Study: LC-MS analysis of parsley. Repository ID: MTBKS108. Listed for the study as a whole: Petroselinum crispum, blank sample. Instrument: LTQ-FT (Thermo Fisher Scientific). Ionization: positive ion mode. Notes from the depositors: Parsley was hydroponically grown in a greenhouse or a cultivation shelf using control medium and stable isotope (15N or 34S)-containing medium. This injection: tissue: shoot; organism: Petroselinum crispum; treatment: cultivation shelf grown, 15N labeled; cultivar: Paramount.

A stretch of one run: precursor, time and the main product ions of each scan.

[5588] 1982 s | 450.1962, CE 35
145.011 100
235.060 81
217.130 81
300.839 53
295.054 34
162.916 34
252.792 29
265.120 29
258.812 27
432.982 24
205.121 18
270.898 17
247.084 16
175.103 12
229.105 10
318.110 9
187.147 9
180.864 8
258.088 7
432.354 7
252.025 5
241.013 5

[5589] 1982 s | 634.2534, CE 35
615.406 100
559.683 41
514.323 34
501.208 31
518.069 30
385.099 29
331.240 29
616.556 25
436.291 22
589.924 19
457.154 19
471.561 17
584.802 17
519.019 16
599.503 14
540.242 14
386.418 14
597.585 13
415.477 13
567.898 13
363.322 12
594.362 12

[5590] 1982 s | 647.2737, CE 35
311.130 100
629.224 60
628.362 44
596.774 30
310.239 27
345.258 25
562.787 23
381.300 19
467.685 19
517.174 17
343.349 15
561.018 14
491.159 14
471.449 14
459.525 14
520.285 14
337.119 13
511.150 13
484.984 13
497.163 13
449.447 11
276.977 10

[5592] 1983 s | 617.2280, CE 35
599.354 100
455.408 73
598.507 61
437.139 35
591.568 28
563.244 25
603.055 24
555.493 23
585.461 22
573.083 22
378.044 21
484.219 21
454.770 20
493.220 20
579.135 20
457.110 20
314.064 16
570.491 16
607.745 13
465.254 13
439.162 12
478.136 10

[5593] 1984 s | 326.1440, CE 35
290.869 100
231.092 16
273.037 14
248.876 14
269.198 6
104.971 4

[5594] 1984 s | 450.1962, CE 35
145.002 100
217.112 90
234.909 87
300.842 58
432.841 36
252.714 33
295.093 31
163.110 26
265.144 25
258.877 25
204.973 22
247.042 20
270.908 16
175.117 12
229.103 11
187.069 11
180.878 9
318.077 9
432.138 7
319.127 6
270.228 6
325.123 4

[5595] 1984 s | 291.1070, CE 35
273.197 100
231.022 60
272.256 34
127.028 31
245.030 22
169.034 19
263.098 13
125.940 10
230.174 9
84.010 9
189.051 9
204.118 8
205.121 7
212.088 6
249.117 6
235.116 6
258.990 5
201.180 5
228.043 5
233.197 5
261.128 5
268.086 5

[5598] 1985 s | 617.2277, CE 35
599.102 100
599.707 60
532.412 49
427.139 47
573.367 41
606.726 40
574.915 39
570.565 39
455.242 38
485.259 35
487.370 34
317.331 33
608.197 30
578.793 29
457.225 28
399.308 27
497.449 26
415.991 25
555.277 24
435.344 24
311.041 23
437.275 23

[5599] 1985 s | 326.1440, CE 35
290.872 100
230.962 21
272.987 16
248.832 13
269.237 5
104.929 3

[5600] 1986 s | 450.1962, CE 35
217.102 100
145.032 93
234.980 92
300.967 57
432.772 38
162.898 38
265.039 34
295.060 31
204.967 26
252.824 26
247.095 22
270.753 19
252.179 16
175.071 14
259.027 12
180.940 12
229.104 12
187.053 11
318.092 10
319.047 9
431.178 5
149.943 5

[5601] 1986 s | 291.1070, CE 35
273.161 100
230.984 48
127.027 23
245.078 21
272.083 20
169.081 19
263.081 15
126.058 12
168.031 11
249.067 9
204.033 7
259.947 7
261.042 6
229.190 6
282.295 6
205.235 5
200.884 5
255.149 5
277.272 5
83.981 5
235.153 5
276.127 5

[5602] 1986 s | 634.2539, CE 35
615.350 100
589.367 44
514.652 34
385.025 29
616.198 26
594.440 24
385.853 18
604.271 17
473.185 17
583.026 15
603.548 14
353.906 14
405.848 14
571.360 12
295.967 12
486.091 12
621.699 12
400.118 11
292.181 11
291.313 10
543.516 10
593.557 10

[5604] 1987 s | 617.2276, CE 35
598.759 100
455.539 36
303.111 26
595.772 25
485.122 23
437.307 22
435.706 22
549.168 21
507.473 19
608.260 18
607.510 18
524.719 17
487.574 17
470.986 16
472.262 15
486.296 15
542.939 15
572.547 13
260.944 13
443.359 13
599.584 11
527.601 11

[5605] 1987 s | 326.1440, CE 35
290.937 100
231.116 17
272.994 15
248.862 13
290.278 12
269.208 5

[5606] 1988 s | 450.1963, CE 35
235.000 100
145.016 94
216.999 91
300.836 56
432.850 36
162.891 35
295.068 32
258.939 24
265.111 24
205.069 22
253.011 17
270.899 16
247.015 16
229.117 13
318.023 11
175.047 10
187.073 10
431.297 9
180.853 9
240.972 7
270.290 7
432.247 6

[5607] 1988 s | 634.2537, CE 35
615.407 100
619.017 55
616.523 54
547.812 44
572.531 40
617.282 30
385.340 26
620.237 23
535.494 20
330.945 18
501.210 17
417.436 16
499.057 16
553.410 14
512.471 14
588.404 14
386.222 14
625.148 12
571.587 12
422.245 12
518.391 11
409.072 11

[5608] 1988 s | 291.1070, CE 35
273.123 100
231.114 54
272.228 41
204.015 27
168.030 21
245.131 20
127.017 18
169.025 18
126.001 14
263.260 13
83.969 9
247.202 8
229.047 8
204.975 8
249.150 7
230.278 7
259.224 6
211.163 6
228.076 5
203.057 5
246.115 5
188.943 5

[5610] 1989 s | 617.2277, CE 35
599.141 100
587.835 38
519.530 29
573.435 22
487.171 16
455.347 14
590.875 13
493.595 13
580.037 13
601.717 12
494.509 12
570.327 12
505.003 9
530.509 9
327.207 9
563.261 9
581.260 9
511.480 8
437.355 8
526.408 7
600.977 7
485.397 7

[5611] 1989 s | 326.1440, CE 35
290.873 100
230.930 19
273.019 15
248.966 10
269.173 3

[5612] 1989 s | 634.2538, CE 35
385.283 100
615.296 94
616.359 88
407.053 51
601.766 51
568.324 50
603.040 44
514.684 43
578.631 40
460.560 38
386.351 35
471.267 34
579.600 34
502.739 30
330.154 30
546.958 29
432.964 28
558.558 27
402.317 26
566.944 25
462.300 24
588.226 23

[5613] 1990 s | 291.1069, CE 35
273.162 100
230.995 63
127.048 36
272.263 30
245.035 28
168.020 22
169.016 21
126.019 15
84.043 13
188.936 13
204.034 12
228.154 11
263.119 10
249.082 9
229.260 8
205.160 7
255.103 7
276.104 6
212.127 6
85.022 6
247.229 5
261.062 5

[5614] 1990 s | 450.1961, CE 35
145.053 100
234.991 99
217.098 95
301.042 54
432.836 39
295.006 35
162.834 33
265.053 32
258.887 23
205.013 22
247.116 21
270.749 21
229.095 15
175.058 13
431.241 10
318.014 9
319.168 9
187.062 9
150.083 7
251.828 7
180.914 6
415.074 6

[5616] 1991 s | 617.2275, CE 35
455.353 100
599.322 62
607.596 61
581.334 55
456.907 43
598.498 33
573.314 25
503.314 25
555.376 22
551.555 22
580.288 21
393.286 20
383.467 19
437.314 19
452.898 19
279.256 17
363.392 17
419.168 17
532.276 16
485.155 15
415.103 15
570.460 15

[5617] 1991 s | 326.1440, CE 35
290.991 100
230.959 23
273.038 17
290.364 16
248.989 11
269.223 6
105.010 4

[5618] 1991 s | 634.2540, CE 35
616.266 100
503.324 65
615.325 62
595.652 60
472.227 48
587.990 46
624.393 35
618.664 34
616.959 32
611.699 30
386.351 27
331.156 25
604.025 25
573.103 23
624.996 23
486.111 23
501.334 21
523.392 21
567.895 20
467.526 19
502.269 19
539.295 18

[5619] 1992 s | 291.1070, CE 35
273.158 100
230.919 66
272.269 58
127.076 47
245.030 37
168.027 34
169.150 26
125.944 21
248.969 18
83.978 17
204.088 17
263.196 15
205.093 14
189.091 12
247.198 12
229.156 11
212.059 10
84.897 9
243.223 9
261.206 8
259.257 6
189.913 6

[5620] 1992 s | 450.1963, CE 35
144.996 100
217.153 92
235.081 82
300.956 60
252.721 41
294.960 35
432.893 32
163.112 30
265.054 30
204.985 29
258.965 23
246.987 19
229.156 15
175.090 14
187.078 13
270.972 12
318.108 9
319.250 9
241.028 8
180.982 7
270.133 7
432.215 7

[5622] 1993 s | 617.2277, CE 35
599.382 100
527.401 39
457.344 35
598.388 32
334.921 20
463.021 19
545.268 16
333.284 16
482.653 15
581.682 14
441.265 12
431.217 12
401.251 12
465.179 12
608.626 11
487.174 11
435.740 10
484.487 10
555.268 10
567.445 10
600.101 9
580.606 9

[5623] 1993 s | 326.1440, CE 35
290.937 100
231.046 21
273.125 16
249.011 13
290.312 12
269.184 5
104.993 3

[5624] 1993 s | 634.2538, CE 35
615.269 100
616.180 92
501.417 66
612.082 49
621.649 44
593.175 24
485.544 22
585.104 20
487.095 19
590.450 18
385.466 17
426.374 13
452.518 13
582.422 13
519.294 12
458.204 11
319.280 11
432.268 11
549.874 10
357.121 10
517.476 10
508.243 10
